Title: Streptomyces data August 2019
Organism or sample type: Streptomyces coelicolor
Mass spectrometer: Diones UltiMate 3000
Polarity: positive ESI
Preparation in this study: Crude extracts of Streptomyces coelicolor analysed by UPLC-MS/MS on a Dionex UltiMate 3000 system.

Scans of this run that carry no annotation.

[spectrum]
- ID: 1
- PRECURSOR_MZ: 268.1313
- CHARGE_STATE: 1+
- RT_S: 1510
Mass         Int. (%)
=========================
139.0515     6
149.0353     7
154.0613     26
155.0444     7
166.0609     10
204.1138     7
205.0977     12
221.9040     11
222.1237     100
268.1285     8

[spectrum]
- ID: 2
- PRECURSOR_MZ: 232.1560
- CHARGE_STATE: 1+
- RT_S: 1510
Mass         Int. (%)
=========================
86.0972      100
132.1021     50
186.1488     29

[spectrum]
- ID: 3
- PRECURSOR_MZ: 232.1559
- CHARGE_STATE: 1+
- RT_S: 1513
Mass         Int. (%)
=========================
86.0972      100
132.1020     48
186.1490     19

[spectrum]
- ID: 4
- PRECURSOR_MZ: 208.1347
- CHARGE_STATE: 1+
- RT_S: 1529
Mass         Int. (%)
=========================
50.0367      1
56.9337      1
60.0630      1
84.9605      13
102.9708     2
115.8703     1
120.9807     2
136.0760     6
138.0916     14
143.9966     6
165.0788     3
184.0953     2
184.9700     3
190.1224     11
208.1332     100

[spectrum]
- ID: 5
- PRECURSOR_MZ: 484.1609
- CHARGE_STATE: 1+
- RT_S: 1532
Mass         Int. (%)
=========================
50.9754      4
61.0824      5
86.0608      100
118.0326     9
126.0453     6
134.0270     59
146.0275     7
146.0609     7
150.0376     7
188.1072     40
263.9085     7
392.2578     7

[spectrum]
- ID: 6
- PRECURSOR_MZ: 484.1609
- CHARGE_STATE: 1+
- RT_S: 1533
Mass         Int. (%)
=========================
72.0451      5
86.0608      100
134.0269     38
136.0368     5
188.1075     31
204.0693     6
205.8447     6
288.8911     6
296.0408     6

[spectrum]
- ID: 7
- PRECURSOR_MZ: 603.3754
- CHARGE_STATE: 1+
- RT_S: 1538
Mass         Int. (%)
=========================
102.0923     8
144.1028     7
165.1027     7
201.1231     100
206.8890     6
243.1334     80
248.2424     6
336.1135     7
358.9612     6
361.2455     11
406.8429     7

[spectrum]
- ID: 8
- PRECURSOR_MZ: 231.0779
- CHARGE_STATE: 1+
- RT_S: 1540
Mass         Int. (%)
=========================
130.0651     16
159.0921     20
185.0709     100
188.0714     5
203.0828     4
231.0765     59

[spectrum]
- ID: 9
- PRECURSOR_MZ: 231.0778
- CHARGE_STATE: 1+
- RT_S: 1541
Mass         Int. (%)
=========================
130.0654     14
159.0913     20
185.0710     100
188.0706     3
231.0765     62

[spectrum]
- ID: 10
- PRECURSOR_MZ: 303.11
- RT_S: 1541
Mass         Int. (%)
=========================
84.0820      9
102.0924     10
110.8771     2
143.9455     3
144.1026     4
161.1293     3
201.1242     15
202.1273     4
303.1126     100

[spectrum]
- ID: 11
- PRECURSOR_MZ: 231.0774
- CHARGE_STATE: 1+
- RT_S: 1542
Mass         Int. (%)
=========================
130.0657     15
159.0918     23
185.0711     100
188.0713     3
231.0763     61

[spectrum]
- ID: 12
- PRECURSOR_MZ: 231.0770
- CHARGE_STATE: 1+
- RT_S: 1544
Mass         Int. (%)
=========================
130.0657     15
159.0920     18
185.0710     100
188.0721     4
231.0765     60

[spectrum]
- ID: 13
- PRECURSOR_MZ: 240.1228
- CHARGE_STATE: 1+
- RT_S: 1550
Mass         Int. (%)
=========================
86.0608      21
109.0653     6
137.0598     13
152.0707     17
170.0815     35
194.1178     13
204.1018     31
222.1124     100
240.1226     66

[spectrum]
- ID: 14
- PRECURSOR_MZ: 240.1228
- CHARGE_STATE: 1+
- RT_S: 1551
Mass         Int. (%)
=========================
86.0610      23
86.0654      3
109.0657     12
137.0598     27
152.0709     19
166.0882     4
170.0814     39
194.1180     15
204.1020     38
222.1124     100
240.1232     67

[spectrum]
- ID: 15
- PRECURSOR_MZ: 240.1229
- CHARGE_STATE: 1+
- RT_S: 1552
Mass         Int. (%)
=========================
71.0503      3
81.0707      4
86.0609      33
109.0654     17
116.9752     3
137.0597     27
152.0709     17
170.0809     35
194.1171     29
204.1019     38
222.1126     100
240.1228     54

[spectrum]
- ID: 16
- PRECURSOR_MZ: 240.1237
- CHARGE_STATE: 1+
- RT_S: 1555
Mass         Int. (%)
=========================
81.0707      15
86.0608      60
109.0653     30
119.0497     5
137.0598     52
152.0712     14
166.0872     3
170.0811     33
176.1074     4
191.2346     3
194.1179     47
204.1017     35
222.1123     100
240.1234     65

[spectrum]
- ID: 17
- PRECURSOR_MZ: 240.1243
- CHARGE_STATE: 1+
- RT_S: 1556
Mass         Int. (%)
=========================
77.9788      3
81.0707      16
86.0609      77
109.0652     41
119.0497     5
127.9598     3
137.0597     64
152.0708     6
170.0811     26
194.1177     68
204.1018     27
222.1128     100
240.1230     44

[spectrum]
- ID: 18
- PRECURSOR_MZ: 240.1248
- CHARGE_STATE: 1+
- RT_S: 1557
Mass         Int. (%)
=========================
76.0072      3
81.0706      20
86.0608      100
92.8904      3
109.0653     42
119.0497     8
137.0598     78
150.0583     3
152.0705     5
170.0811     32
194.1176     89
204.1018     27
222.1124     97
240.1226     41

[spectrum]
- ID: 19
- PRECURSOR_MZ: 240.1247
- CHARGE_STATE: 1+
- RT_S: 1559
Mass         Int. (%)
=========================
81.0708      23
86.0608      100
109.0651     42
119.0494     14
137.0599     78
152.0710     7
152.1064     5
170.0816     26
194.1176     92
204.1019     7
222.1127     81
240.1220     32

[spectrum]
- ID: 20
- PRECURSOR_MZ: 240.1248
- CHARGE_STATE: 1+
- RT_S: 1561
Mass         Int. (%)
=========================
81.0707      17
86.0609      100
109.0654     46
112.0133     3
119.0497     14
137.0599     79
151.9476     3
166.0872     4
170.0816     17
194.1176     96
204.1020     17
222.1127     67
226.7688     3
240.1243     20

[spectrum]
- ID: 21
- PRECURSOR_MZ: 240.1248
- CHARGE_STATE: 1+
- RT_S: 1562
Mass         Int. (%)
=========================
70.9505      4
78.0684      4
81.0708      22
86.0608      99
109.0652     51
119.0494     6
137.0598     89
153.8194     4
170.0816     9
194.1176     100
204.1021     8
214.2269     3
222.1128     54
240.1239     24

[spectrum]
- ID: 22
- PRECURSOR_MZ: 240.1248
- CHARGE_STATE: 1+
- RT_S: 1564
Mass         Int. (%)
=========================
59.0459      4
81.0709      21
86.0609      100
109.0653     43
119.0495     17
137.0600     65
152.1076     6
190.9892     6
194.1178     82
200.1773     4
204.1021     7
222.1117     56
240.1244     22

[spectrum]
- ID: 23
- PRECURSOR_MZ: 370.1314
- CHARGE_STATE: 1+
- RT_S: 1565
Mass         Int. (%)
=========================
69.0344      5
162.0126     4
226.1777     3
235.9210     5
240.0652     4
264.3178     4
266.0818     5
284.0924     25
296.0920     16
302.1019     15
308.0916     34
308.1242     7
334.1064     38
352.1175     100
370.1282     15

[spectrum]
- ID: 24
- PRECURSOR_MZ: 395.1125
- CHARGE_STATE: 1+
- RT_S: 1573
Mass         Int. (%)
=========================
95.0605      3
130.0495     4
232.0793     100
266.0670     33
395.1094     43

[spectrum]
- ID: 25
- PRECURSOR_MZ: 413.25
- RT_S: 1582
Mass         Int. (%)
=========================
51.9688      5
70.0660      50
102.0007     5
112.0874     25
113.0712     10
119.9418     6
212.1303     7
213.1391     12
225.1382     6
256.0713     10
279.1846     47
296.1884     12
307.1814     11
377.2234     42
378.1201     29
395.2327     90
413.2440     100

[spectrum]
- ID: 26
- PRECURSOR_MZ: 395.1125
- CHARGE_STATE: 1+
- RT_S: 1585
Mass         Int. (%)
=========================
142.0541     5
232.0792     100
266.0674     40
289.3477     5
312.1028     5
395.1093     60

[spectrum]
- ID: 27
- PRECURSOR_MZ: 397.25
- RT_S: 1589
Mass         Int. (%)
=========================
223.0721     8
232.0808     10
295.1818     14
300.2147     7
397.2486     100

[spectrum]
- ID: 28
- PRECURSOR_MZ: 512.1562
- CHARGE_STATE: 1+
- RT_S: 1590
Mass         Int. (%)
=========================
69.0344      15
70.0663      4
76.0225      28
84.0452      6
86.0977      3
89.9991      4
118.0325     57
130.0501     23
141.0634     4
144.0481     27
146.0274     17
150.0373     25
152.0530     57
162.0219     9
162.0592     6
176.0527     31
190.0531     6
204.0480     27
204.0696     28
220.0795     22
221.0742     100
263.0844     29
281.0958     8
368.7439     4
409.8089     4
485.6906     4

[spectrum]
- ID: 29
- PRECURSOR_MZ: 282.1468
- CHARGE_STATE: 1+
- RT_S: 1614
Mass         Int. (%)
=========================
69.0709      3
151.0501     12
163.0502     40
219.1128     100
219.1336     4

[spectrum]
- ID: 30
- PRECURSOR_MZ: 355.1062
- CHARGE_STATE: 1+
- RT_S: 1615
Mass         Int. (%)
=========================
56.0878      5
94.0192      6
164.0455     12
208.0361     9
243.0925     6
265.1082     100
311.1133     62

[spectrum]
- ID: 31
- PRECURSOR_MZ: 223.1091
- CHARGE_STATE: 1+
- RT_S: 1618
Mass         Int. (%)
=========================
149.0238     5
159.0917     19
177.1023     100

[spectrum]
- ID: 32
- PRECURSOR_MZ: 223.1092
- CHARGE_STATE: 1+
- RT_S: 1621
Mass         Int. (%)
=========================
149.0235     5
159.0915     20
177.1023     100
223.1116     5

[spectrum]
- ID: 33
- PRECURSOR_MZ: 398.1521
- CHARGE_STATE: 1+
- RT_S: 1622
Mass         Int. (%)
=========================
182.0497     31
248.0968     9
266.1071     100
398.1488     11

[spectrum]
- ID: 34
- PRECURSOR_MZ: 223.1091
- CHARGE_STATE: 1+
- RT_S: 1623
Mass         Int. (%)
=========================
124.0398     6
159.0915     19
177.1024     100

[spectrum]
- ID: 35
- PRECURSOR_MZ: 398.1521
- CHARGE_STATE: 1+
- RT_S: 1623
Mass         Int. (%)
=========================
182.0497     32
248.0964     9
266.1070     100
398.1489     11

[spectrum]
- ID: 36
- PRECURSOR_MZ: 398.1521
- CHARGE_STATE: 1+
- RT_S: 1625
Mass         Int. (%)
=========================
182.0497     31
248.0963     9
266.1070     100
398.1496     14

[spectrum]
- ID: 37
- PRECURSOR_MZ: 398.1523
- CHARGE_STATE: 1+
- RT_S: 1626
Mass         Int. (%)
=========================
182.0497     31
248.0963     8
266.1069     100
398.1495     13

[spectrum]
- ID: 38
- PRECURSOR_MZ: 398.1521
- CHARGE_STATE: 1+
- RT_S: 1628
Mass         Int. (%)
=========================
182.0498     32
248.0964     8
266.1071     100
398.1498     12

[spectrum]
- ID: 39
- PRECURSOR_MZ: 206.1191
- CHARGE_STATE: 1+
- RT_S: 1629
Mass         Int. (%)
=========================
69.0345      26
116.0532     7
120.0811     41
127.0332     2
154.0861     2
164.0708     4
167.1259     2
188.1076     16
206.1177     100

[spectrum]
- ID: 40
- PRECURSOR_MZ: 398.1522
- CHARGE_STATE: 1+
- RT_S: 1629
Mass         Int. (%)
=========================
182.0498     31
248.0970     8
266.1071     100
398.1507     12
